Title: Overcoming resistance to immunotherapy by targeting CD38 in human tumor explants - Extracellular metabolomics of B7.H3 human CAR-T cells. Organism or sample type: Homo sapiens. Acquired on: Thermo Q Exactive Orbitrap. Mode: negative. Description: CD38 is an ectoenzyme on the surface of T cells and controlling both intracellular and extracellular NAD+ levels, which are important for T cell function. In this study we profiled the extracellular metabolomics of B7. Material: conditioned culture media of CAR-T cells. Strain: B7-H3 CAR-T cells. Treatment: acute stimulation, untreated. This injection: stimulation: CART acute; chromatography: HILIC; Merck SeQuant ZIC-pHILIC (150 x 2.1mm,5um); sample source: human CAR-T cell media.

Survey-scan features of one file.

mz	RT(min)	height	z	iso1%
333.074	10.10	2.8e5	-	-
160.025	10.12	2.5e6	1	7
319.075	10.12	2.2e6	1	13
363.072	10.12	1.7e6	-	-
102.019	10.12	5.1e5	-	-
259.056	10.12	5.0e5	-	-
336.074	10.12	4.7e5	-	-
338.090	10.12	3.2e5	-	-
335.090	10.12	2.6e5	-	-
336.109	10.14	2.5e6	-	-
395.063	10.14	1.2e6	-	-
229.011	10.14	1.1e6	-	-
154.947	10.14	7.0e5	-	-
251.051	10.14	5.1e5	-	-
199.024	10.14	4.6e5	-	-
461.073	10.14	3.4e5	-	-
275.135	10.14	3.3e5	-	-
381.030	10.14	3.1e5	-	-
283.066	10.14	2.9e5	-	-
285.095	10.16	3.4e5	-	-
291.035	10.16	2.9e5	-	-
394.067	10.16	2.9e5	-	-
506.121	10.16	2.5e5	-	-
346.007	10.18	1.2e6	1	11
164.049	10.18	4.0e5	-	-
345.011	10.18	2.9e5	-	-
291.083	10.20	6.2e5	-	-
248.077	10.20	3.1e5	-	-
275.955	10.20	2.5e5	-	-
122.024	10.22	2.4e6	1	6
308.098	10.22	1.2e6	1	15
256.046	10.22	9.9e5	1	14
127.999	10.22	8.6e5	-	-
267.033	10.22	5.6e5	-	-
338.021	10.22	4.2e5	-	-
351.102	10.24	2.4e6	1	13
186.038	10.24	2.1e6	1	12
322.044	10.24	8.2e5	-	-
279.083	10.24	5.6e5	-	-
364.985	10.24	4.6e5	-	-
329.120	10.24	4.5e5	-	-
243.014	10.24	4.3e5	-	-
373.084	10.24	2.9e5	-	-
268.029	10.26	2.1e6	-	-
538.147	10.26	3.3e5	-	-
227.019	10.26	2.7e5	-	-
208.028	10.28	1.2e6	-	-
193.035	10.28	4.0e5	-	-
190.052	10.28	3.8e5	-	-
164.062	10.28	3.2e5	-	-
296.086	10.28	2.7e5	-	-
301.067	10.28	2.7e5	-	-
253.031	10.30	7.2e5	-	-
109.029	10.30	4.3e5	-	-
371.046	10.30	3.5e5	-	-
355.051	10.30	3.5e5	-	-
341.108	10.30	3.5e5	-	-
378.065	10.32	6.3e5	-	-
316.064	10.32	5.7e5	-	-
381.083	10.32	4.5e5	-	-
396.076	10.32	3.3e5	-	-
466.130	10.32	3.1e5	-	-
382.079	10.33	2.2e6	1	12
73.029	10.33	1.8e6	-	-
219.050	10.33	9.0e5	-	-
339.056	10.33	4.3e5	-	-
96.977	10.35	9.0e5	-	-
274.002	10.35	3.6e5	-	-
468.958	10.35	2.9e5	-	-
346.046	10.35	2.6e5	-	-
172.957	10.39	2.3e6	-	-
218.030	10.39	1.7e6	-	-
168.990	10.39	1.5e6	-	-
347.042	10.39	9.5e5	-	-
296.037	10.41	1.5e6	1	10
365.053	10.41	6.7e5	-	-
377.016	10.41	6.7e5	-	-
191.010	10.41	5.0e5	-	-
306.968	10.41	2.6e5	-	-
379.029	10.43	1.3e6	1	12
395.027	10.43	5.7e5	-	-
281.027	10.43	5.6e5	-	-
191.026	10.43	5.2e5	-	-
397.042	10.43	4.4e5	-	-
173.026	10.43	3.4e5	-	-
299.038	10.43	3.3e5	-	-
418.043	10.43	2.9e5	-	-
335.042	10.43	2.7e5	-	-
152.980	10.45	1.6e6	1	5
441.049	10.45	1.0e6	1	16
505.030	10.45	8.8e5	-	-
313.003	10.45	8.0e5	-	-
258.038	10.45	5.7e5	-	-
147.034	10.45	5.3e5	-	-
213.001	10.45	4.8e5	-	-
129.014	10.45	3.8e5	-	-
486.023	10.45	3.2e5	-	-
294.993	10.47	2.2e6	-	-
217.015	10.47	1.3e6	1	9
405.028	10.47	1.2e6	-	-
363.037	10.47	9.3e5	1	20
336.104	10.47	7.9e5	-	-
381.048	10.47	6.7e5	-	-
191.009	10.47	6.3e5	-	-
361.038	10.47	6.3e5	-	-
147.023	10.47	4.5e5	-	-
250.986	10.47	4.1e5	-	-
362.041	10.47	3.8e5	-	-
113.005	10.47	3.6e5	-	-
619.038	10.47	3.0e5	-	-
436.053	10.47	2.5e5	-	-
454.088	10.49	2.4e6	-	-
423.039	10.49	1.7e6	-	-
487.019	10.49	1.5e6	1	19
245.030	10.49	1.3e6	1	12
343.028	10.49	9.1e5	-	-
228.051	10.49	6.2e5	-	-
293.996	10.49	5.7e5	-	-
520.990	10.49	4.1e5	-	-
251.016	10.49	4.0e5	-	-
216.019	10.49	3.4e5	-	-
559.058	10.49	3.4e5	-	-
83.014	10.51	2.0e6	-	-
425.002	10.51	1.9e6	-	-
119.035	10.51	1.7e6	-	-
130.998	10.51	8.9e5	-	-
502.979	10.51	7.1e5	-	-
208.046	10.51	3.8e5	-	-
439.012	10.51	3.3e5	-	-
446.074	10.51	3.2e5	-	-
251.003	10.51	2.9e5	-	-
439.048	10.51	2.7e5	-	-
116.983	10.53	3.8e5	-	-
100.012	10.53	3.1e5	-	-
351.037	10.53	2.6e5	-	-
475.007	10.55	3.6e5	-	-
75.008	10.56	2.6e6	-	-
193.023	10.56	1.7e6	1	7
453.025	10.56	1.2e6	1	16
443.013	10.56	1.1e6	-	-
431.043	10.56	8.1e5	-	-
387.053	10.56	7.4e5	-	-
385.051	10.56	6.9e5	-	-
471.035	10.56	6.2e5	-	-
399.041	10.56	5.2e5	-	-
129.014	10.56	4.0e5	-	-
276.972	10.56	3.9e5	-	-
413.032	10.56	3.6e5	-	-
294.082	10.56	3.5e5	-	-
369.043	10.56	3.3e5	-	-
449.053	10.56	2.6e5	-	-
417.051	10.56	2.6e5	-	-
147.037	10.56	2.5e5	-	-
151.984	10.58	2.6e6	-	-
501.022	10.58	1.0e6	-	-
74.007	10.58	5.4e5	-	-
147.024	10.58	4.8e5	-	-
117.997	10.58	4.6e5	-	-
154.062	10.58	4.6e5	-	-
426.005	10.58	3.7e5	-	-
439.029	10.58	3.3e5	-	-
233.077	10.58	3.3e5	-	-
479.039	10.58	2.7e5	-	-
78.959	10.60	1.7e6	-	-
240.015	10.60	1.0e6	-	-
129.023	10.60	3.3e5	-	-
421.038	10.60	3.1e5	-	-
153.980	10.60	2.9e5	-	-
406.031	10.62	2.6e6	-	-
424.041	10.62	1.3e6	-	-
358.975	10.62	1.3e6	-	-
456.951	10.62	6.3e5	-	-
175.984	10.62	5.8e5	-	-
366.973	10.62	3.7e5	-	-
310.978	10.62	3.6e5	-	-
374.959	10.62	3.2e5	-	-
131.994	10.62	2.8e5	-	-
554.928	10.62	2.6e5	-	-
249.026	10.62	2.5e5	-	-
242.030	10.64	6.5e5	-	-
330.952	10.64	6.1e5	-	-
377.016	10.64	5.7e5	-	-
423.022	10.64	5.1e5	-	-
265.056	10.64	4.4e5	-	-
434.863	10.64	3.3e5	-	-
319.047	10.64	2.7e5	-	-
394.959	10.66	2.4e6	-	-
314.992	10.66	6.1e5	-	-
393.962	10.66	4.9e5	-	-
434.970	10.66	4.8e5	-	-
136.949	10.66	3.0e5	-	-
296.982	10.68	1.9e6	-	-
229.011	10.68	1.7e6	-	-
245.006	10.68	7.7e5	-	-
295.985	10.68	6.6e5	-	-
304.991	10.68	5.2e5	-	-
245.971	10.68	4.1e5	-	-
280.909	10.68	4.1e5	-	-
410.918	10.68	3.5e5	-	-
118.998	10.68	2.7e5	-	-
